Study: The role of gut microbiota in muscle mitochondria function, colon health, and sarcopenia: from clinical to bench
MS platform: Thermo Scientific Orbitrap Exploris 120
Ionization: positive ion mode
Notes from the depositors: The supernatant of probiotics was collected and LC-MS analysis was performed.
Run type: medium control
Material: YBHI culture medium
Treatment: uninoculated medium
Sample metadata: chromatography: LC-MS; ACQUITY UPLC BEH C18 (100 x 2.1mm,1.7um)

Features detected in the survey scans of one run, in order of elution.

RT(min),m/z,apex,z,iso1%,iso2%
1.16,452.2,3.1e5,-,-,-
1.16,244.1,3.0e5,-,-,-
1.16,551.3,2.8e5,-,-,-
1.16,100.1,2.5e5,-,-,-
1.16,422.2,2.4e5,-,-,-
1.17,384.2,1.7e6,1,22,-
1.17,206.0,1.5e6,-,-,-
1.17,418.2,1.4e6,1,20,-
1.17,337.1,1.4e6,-,-,-
1.17,209.1,1.1e6,-,-,-
1.17,511.3,1.0e6,1,29,-
1.17,334.1,9.7e5,1,25,-
1.17,434.2,9.1e5,-,-,-
1.17,529.3,6.2e5,1,35,-
1.17,430.2,6.1e5,-,-,-
1.17,496.2,5.5e5,1,27,-
1.17,298.1,5.3e5,-,-,-
1.17,549.3,5.3e5,1,39,-
1.17,287.2,5.1e5,-,-,-
1.17,153.1,5.0e5,-,-,-
1.17,305.2,4.6e5,-,-,-
1.17,161.1,4.1e5,-,-,-
1.17,299.2,3.9e5,-,-,-
1.17,520.2,3.8e5,-,-,-
1.17,557.2,3.7e5,-,-,-
1.17,325.2,3.1e5,-,-,-
1.17,275.1,2.9e5,-,-,-
1.17,924.7,2.8e5,-,-,-
1.17,924.3,2.6e5,-,-,-
1.17,568.2,2.6e5,-,-,-
1.17,468.2,2.5e5,-,-,-
1.17,627.3,2.5e5,-,-,-
1.17,939.0,2.5e5,-,-,-
1.17,880.3,2.5e5,-,-,-
1.18,222.0,7.1e5,-,-,-
1.18,431.3,5.8e5,1,26,-
1.18,410.2,4.6e5,-,-,-
1.18,187.1,4.0e5,-,-,-
1.19,267.1,1.8e6,1,12,-
1.19,290.2,2.6e5,-,-,-
1.20,376.2,1.6e6,-,-,-
1.20,239.1,1.4e6,-,-,-
1.20,104.1,6.6e5,-,-,-
1.20,204.1,5.5e5,-,-,-
1.20,450.2,3.6e5,-,-,-
1.20,139.1,2.4e5,-,-,-
1.21,420.2,8.8e5,-,-,-
1.21,248.1,5.9e5,-,-,-
1.21,225.1,3.6e5,-,-,-
1.21,190.1,3.2e5,-,-,-
1.22,181.1,1.7e6,-,-,-
1.22,375.1,4.5e5,-,-,-
1.22,457.3,2.6e5,-,-,-
1.24,319.1,1.6e6,1,11,-
1.25,89.1,2.8e6,-,-,-
1.25,380.2,9.1e5,-,-,-
1.26,126.1,2.0e6,-,-,-
1.26,197.1,1.9e6,-,-,-
1.26,344.2,5.3e5,-,-,-
1.26,174.2,3.8e5,-,-,-
1.26,519.3,3.5e5,-,-,-
1.26,614.4,3.2e5,1,32,-
1.26,664.3,3.0e5,-,-,-
1.26,129.1,2.7e5,-,-,-
1.28,174.2,4.4e5,-,-,-
1.29,259.1,2.0e6,-,-,-
1.29,291.1,1.8e6,-,-,-
1.29,311.1,1.3e6,-,-,-
1.29,400.2,6.5e5,1,17,-
1.29,380.2,5.6e5,-,-,-
1.29,307.1,3.4e5,-,-,-
1.29,475.3,3.0e5,-,-,-
1.29,327.0,2.6e5,-,-,-
1.31,289.1,1.6e6,-,-,-
1.31,127.1,9.5e5,-,-,-
1.31,282.1,2.8e5,-,-,-
1.32,233.1,3.1e6,-,-,-
1.32,300.1,3.0e6,-,-,-
1.32,453.3,1.1e6,1,24,-
1.32,354.1,6.7e5,-,-,-
1.32,316.1,6.0e5,-,-,-
1.32,380.3,4.7e5,-,-,-
1.32,487.3,4.4e5,-,-,-
1.32,344.2,4.0e5,-,-,-
1.32,577.2,2.9e5,-,-,-
1.32,473.3,2.9e5,-,-,-
1.34,261.1,2.8e6,1,13,-
1.34,113.0,2.8e6,-,-,-
1.34,336.1,1.3e6,-,-,-
1.34,179.0,1.2e6,-,-,-
1.34,287.0,6.1e5,-,-,-
1.34,284.1,3.3e5,-,-,-
1.34,323.2,2.6e5,-,-,-
1.35,709.1,1.8e6,-,-,-
1.35,108.1,2.9e5,-,-,-
1.35,499.1,2.8e5,-,-,-
1.35,391.1,2.8e5,-,-,-
1.35,348.3,2.5e5,-,-,-
1.36,155.1,1.2e6,-,-,-
1.36,87.0,3.9e5,-,-,-
1.36,399.2,3.4e5,-,-,-
1.37,186.1,3.6e6,-,-,-
1.37,104.1,1.8e6,-,-,-
1.37,340.2,8.9e5,-,-,-
1.37,448.0,3.6e5,-,-,-
1.38,169.1,3.9e6,-,-,-
1.38,223.1,7.0e5,-,-,-
1.38,707.1,3.8e5,-,-,-
1.38,721.1,2.7e5,-,-,-
1.40,293.2,3.3e6,1,17,-
1.40,332.1,1.4e6,-,-,-
1.40,331.1,1.3e6,-,-,-
1.40,185.1,1.3e6,-,-,-
1.40,267.2,7.9e5,-,-,-
1.40,566.4,5.6e5,-,-,-
1.40,258.1,5.3e5,-,-,-
1.41,315.1,3.6e6,-,-,-
1.41,249.1,2.4e6,-,-,-
1.41,642.3,5.4e5,-,-,-
1.41,152.1,5.1e5,-,-,-
1.42,377.1,2.5e5,-,-,-
1.44,194.1,1.2e6,-,-,-
1.45,272.1,9.1e5,-,-,-
1.45,160.0,6.4e5,-,-,-
1.45,100.1,2.9e5,-,-,-
1.45,471.3,2.7e5,-,-,-
1.47,346.1,7.5e5,-,-,-
1.47,450.1,3.6e5,-,-,-
1.48,295.1,3.7e6,-,-,-
1.48,273.1,1.1e6,-,-,-
1.48,475.3,3.4e5,-,-,-
1.49,175.0,2.7e6,-,-,-
1.49,195.1,9.8e5,-,-,-
1.49,381.2,6.7e5,-,-,-
1.49,292.1,6.3e5,-,-,-
1.49,543.2,5.3e5,-,-,-
1.49,314.1,5.2e5,-,-,-
1.49,207.1,4.8e5,-,-,-
1.49,71.0,3.7e5,-,-,-
1.50,200.1,3.9e6,-,-,-
1.50,222.1,3.6e6,-,-,-
1.50,268.4,1.7e6,-,-,-
1.50,310.1,1.3e6,-,-,-
1.50,73.0,5.5e5,-,-,-
1.50,182.1,3.2e5,-,-,-
1.52,86.1,5.6e5,-,-,-
1.52,1192.1,2.7e5,-,-,-
1.53,126.1,5.6e5,-,-,-
1.53,98.1,2.8e5,-,-,-
1.55,151.1,2.0e6,-,-,-
1.55,209.2,8.9e5,-,-,-
1.55,178.1,6.1e5,-,-,-
1.55,358.3,4.7e5,-,-,-
1.55,192.1,3.0e5,-,-,-
1.56,301.1,2.5e6,1,16,-
1.56,143.1,8.2e5,-,-,-
1.56,344.2,4.6e5,-,-,-
1.56,234.1,3.7e5,-,-,-
1.56,253.2,3.2e5,-,-,-
1.57,282.2,1.3e6,-,-,-
1.57,554.1,2.7e5,-,-,-
1.58,254.1,2.5e6,-,-,-
1.58,163.1,2.0e6,-,-,-
1.58,239.2,1.9e6,1,18,-
1.58,259.1,1.6e6,1,10,-
1.58,237.1,1.4e6,-,-,-
1.58,219.1,9.3e5,-,-,-
1.58,145.0,8.5e5,1,12,-
1.58,390.2,5.2e5,1,27,-
1.58,91.0,3.0e5,-,-,-
1.59,85.0,7.3e5,-,-,-
1.59,97.0,5.5e5,-,-,-
1.60,287.2,3.2e5,-,-,-
1.61,215.1,2.5e6,1,16,-
1.61,214.1,8.2e5,-,-,-
1.62,201.1,3.8e6,1,9,-
1.62,873.1,2.8e5,-,-,-
1.63,189.1,2.9e6,1,8,-
1.63,156.1,2.1e6,1,7,-
1.63,1196.1,3.2e5,-,-,-
1.65,158.1,2.3e6,-,-,-
1.65,552.1,3.5e5,-,-,-
1.65,125.1,2.8e5,-,-,-
1.66,86.1,5.2e5,-,-,-
1.67,875.1,3.0e5,-,-,-
1.67,253.2,2.6e5,-,-,-
1.68,285.0,1.1e6,-,-,-
1.68,719.1,1.0e6,-,-,-
1.68,311.1,4.6e5,-,-,-
1.68,300.1,3.5e5,-,-,-
1.68,1190.1,2.5e5,-,-,-
1.69,340.0,2.5e6,-,-,-
1.69,342.0,1.0e6,-,-,-
1.69,448.0,5.8e5,-,-,-
1.70,127.0,1.5e6,-,-,-
1.70,1194.1,4.1e5,-,-,-
1.71,88.1,5.6e5,-,-,-
1.72,199.1,5.0e5,-,-,-
1.73,439.3,2.4e6,-,-,-
1.73,717.1,2.1e6,-,-,-
1.73,259.1,1.6e6,-,-,-
1.73,177.0,1.4e6,-,-,-
1.73,364.2,1.4e6,-,-,-
1.73,208.1,1.3e6,-,-,-
1.73,358.2,1.1e6,-,-,-
1.73,585.3,1.0e6,-,-,-
1.73,471.3,9.7e5,-,-,-
1.73,457.3,8.9e5,-,-,-
1.73,446.1,8.9e5,-,-,-
1.73,273.2,8.0e5,-,-,-
1.73,82.1,6.5e5,-,-,-
1.73,110.1,4.8e5,-,-,-
1.73,211.1,4.6e5,-,-,-
1.73,204.1,4.3e5,-,-,-
1.73,154.1,3.9e5,-,-,-
1.73,162.1,3.9e5,-,-,-
1.73,392.2,2.9e5,-,-,-
1.73,81.0,2.4e5,-,-,-
1.75,271.2,2.9e6,-,-,-
1.75,352.2,2.0e6,-,-,-
1.75,225.1,1.7e6,-,-,-
1.75,390.2,1.4e6,-,-,-
1.75,163.0,8.6e5,-,-,-
1.75,442.2,5.2e5,-,-,-
1.75,90.1,4.4e5,-,-,-
1.75,491.2,4.4e5,-,-,-
1.75,395.2,4.3e5,-,-,-
1.76,313.1,1.4e6,-,-,-
1.76,201.1,1.2e6,-,-,-
1.76,86.1,1.0e6,-,-,-
1.76,563.2,7.5e5,-,-,-
1.77,578.4,3.1e6,1,30,-
1.77,345.1,1.7e6,-,-,-
1.77,600.3,1.6e6,1,50,-
1.77,187.1,1.3e6,-,-,-
1.77,571.2,1.2e6,-,-,-
1.77,596.3,1.2e6,1,30,-
1.77,173.1,1.1e6,-,-,-
1.77,618.3,9.5e5,1,27,-
1.77,417.2,8.4e5,-,-,-
1.77,618.4,7.8e5,1,33,-
1.77,99.0,6.6e5,-,-,-
1.77,328.2,5.5e5,-,-,-
1.77,503.3,4.8e5,-,-,-
1.77,673.4,4.0e5,-,-,-
1.78,366.2,3.6e6,-,-,-
1.78,763.4,2.6e6,1,46,-
1.78,213.2,2.3e6,-,-,-
1.78,111.1,2.2e6,-,-,-
1.78,382.2,1.8e6,-,-,-
1.78,384.2,1.6e6,-,-,-
1.78,164.1,1.5e6,-,-,-
1.78,687.5,1.4e6,-,-,-
1.78,709.5,1.2e6,1,54,-
1.78,705.5,1.0e6,-,-,-
1.78,727.4,1.0e6,1,29,-
1.78,183.1,7.7e5,-,-,-
1.78,151.1,7.5e5,-,-,-
1.78,400.2,7.0e5,-,-,-
1.78,223.1,6.2e5,-,-,-
1.78,120.1,6.2e5,-,-,-
1.78,309.1,5.7e5,-,-,-
1.78,126.1,4.6e5,-,-,-
1.78,144.1,2.7e5,-,-,-
1.79,314.1,3.4e6,-,-,-
1.79,551.3,2.1e6,1,26,-
1.79,588.4,1.8e6,1,42,-
1.79,190.1,9.9e5,-,-,-
1.79,182.1,5.5e5,-,-,-
1.79,605.2,5.5e5,-,-,-
1.79,697.5,4.8e5,-,-,-
1.79,737.3,4.7e5,-,-,-
1.79,872.5,3.8e5,-,-,-
1.79,657.4,3.5e5,-,-,-
1.79,217.1,3.4e5,-,-,-
1.79,75.1,3.3e5,-,-,-
1.79,567.2,3.2e5,-,-,-
1.79,715.4,2.7e5,-,-,-
1.80,440.3,1.4e6,-,-,-
1.80,142.0,1.2e6,-,-,-
1.80,149.1,4.0e5,-,-,-
1.80,226.1,3.7e5,-,-,-
1.80,626.3,3.2e5,-,-,-
1.81,773.4,2.9e6,1,41,-
1.81,556.3,2.1e6,-,-,-
1.81,261.1,1.5e6,-,-,-
1.81,421.2,1.3e6,-,-,-
1.81,793.4,1.1e6,1,54,-
1.81,291.2,9.7e5,-,-,-
1.81,227.2,8.9e5,-,-,-
1.81,326.2,8.5e5,-,-,-
1.81,103.1,7.3e5,-,-,-
1.81,667.4,4.6e5,-,-,-
1.81,176.1,3.1e5,-,-,-
1.82,668.4,3.3e6,1,29,10
1.82,688.3,2.1e6,-,-,-
1.82,594.4,1.1e6,1,25,-
1.82,372.2,1.1e6,-,-,-
1.82,207.1,1.0e6,-,-,-
1.82,446.2,8.2e5,-,-,-
1.82,608.4,7.7e5,1,35,-
1.82,606.4,7.5e5,1,56,-
1.82,307.2,6.5e5,-,-,-
1.82,532.3,5.1e5,-,-,-
1.82,445.2,4.8e5,-,-,-
1.82,465.3,3.9e5,-,-,-
1.83,72.1,1.5e6,-,-,-
1.83,270.1,1.3e6,-,-,-
1.83,312.1,1.0e6,-,-,-
1.83,554.3,1.0e6,1,25,-
1.83,287.1,9.0e5,-,-,-
1.83,529.3,4.7e5,-,-,-
1.84,443.3,3.6e6,-,-,-
1.84,408.2,3.6e6,-,-,-
1.84,507.3,2.2e6,-,-,-
1.84,455.3,1.8e6,1,31,-
1.84,285.1,1.8e6,1,17,-
1.84,340.2,1.6e6,-,-,-
1.84,523.3,1.4e6,-,-,-
1.84,199.2,1.1e6,-,-,-
1.84,150.1,1.0e6,-,-,-
1.84,574.4,1.0e6,1,34,-
1.84,430.2,1.0e6,-,-,-
1.84,538.3,9.7e5,-,-,-
1.84,214.1,7.5e5,-,-,-
1.84,374.2,6.5e5,-,-,-
1.84,525.3,6.4e5,-,-,-
1.84,130.1,6.2e5,-,-,-
1.84,284.1,4.5e5,-,-,-
1.86,634.4,2.3e6,1,34,-
1.86,97.1,1.8e6,-,-,-
1.86,219.1,1.8e6,-,-,-
1.86,323.1,1.4e6,-,-,-
1.86,654.3,1.3e6,-,-,-
1.86,290.1,9.0e5,-,-,-
1.86,426.2,6.7e5,-,-,-
1.86,535.3,6.3e5,-,-,-
1.86,531.3,5.9e5,-,-,-
1.86,593.4,3.8e5,-,-,-
1.87,205.1,8.0e5,-,-,-
1.87,155.2,4.6e5,-,-,-
1.87,493.3,4.5e5,-,-,-
1.88,475.3,3.4e6,1,31,-
1.88,652.3,2.6e6,1,32,-
1.88,707.4,1.2e6,1,48,-
1.88,289.1,1.1e6,-,-,-
1.88,690.3,1.1e6,-,-,-
1.88,310.1,1.0e6,-,-,-
1.88,188.1,7.8e5,-,-,-
1.88,583.4,5.5e5,-,-,-
1.88,218.1,3.8e5,-,-,-
1.88,703.5,3.6e5,-,-,-
1.88,456.3,3.3e5,-,-,-
1.89,215.1,3.0e6,-,-,-
1.89,273.1,2.8e6,1,12,-
1.89,428.2,2.6e6,-,-,-
1.89,412.2,1.9e6,1,24,-
1.89,228.1,1.1e6,-,-,-
1.89,592.4,9.3e5,-,-,-
1.89,100.0,9.1e5,-,-,-
1.89,144.1,8.1e5,-,-,-
1.89,719.4,7.2e5,-,-,-
1.89,355.2,6.5e5,-,-,-
1.89,647.4,6.4e5,-,-,-
1.89,272.1,6.4e5,-,-,-
1.89,765.4,6.2e5,1,58,-
1.89,360.2,6.1e5,-,-,-
1.89,403.2,5.9e5,1,42,-
1.89,410.2,5.0e5,-,-,-
1.89,630.4,4.9e5,-,-,-
1.89,741.4,4.8e5,-,-,-
1.89,358.3,4.3e5,-,-,-
1.89,481.2,3.6e5,-,-,-
1.89,487.3,2.9e5,-,-,-
1.90,229.1,2.4e6,-,-,-
1.90,429.3,2.0e6,-,-,-
1.90,479.3,9.3e5,-,-,-
1.90,497.3,8.1e5,-,-,-
1.90,444.3,7.9e5,-,-,-
1.90,576.3,7.6e5,1,26,-
1.90,409.3,7.2e5,-,-,-
1.90,469.3,7.1e5,-,-,-
1.90,259.1,6.8e5,-,-,-
1.90,217.1,6.6e5,-,-,-
1.90,241.1,5.1e5,-,-,-
1.90,364.2,3.7e5,-,-,-
1.90,222.1,3.2e5,-,-,-
1.90,460.3,2.5e5,-,-,-
1.90,191.1,2.4e5,-,-,-
1.91,473.3,3.1e6,1,33,-
1.91,352.2,2.8e6,1,21,-
1.91,705.5,1.9e6,1,44,-
1.91,659.5,1.8e6,-,-,-
1.91,681.4,1.4e6,1,39,-
1.91,326.2,1.4e6,-,-,-
1.91,368.2,1.4e6,-,-,-
1.91,88.1,1.2e6,-,-,-
1.91,665.4,1.1e6,1,32,-
1.91,671.4,9.7e5,-,-,-
1.91,291.1,6.0e5,-,-,-
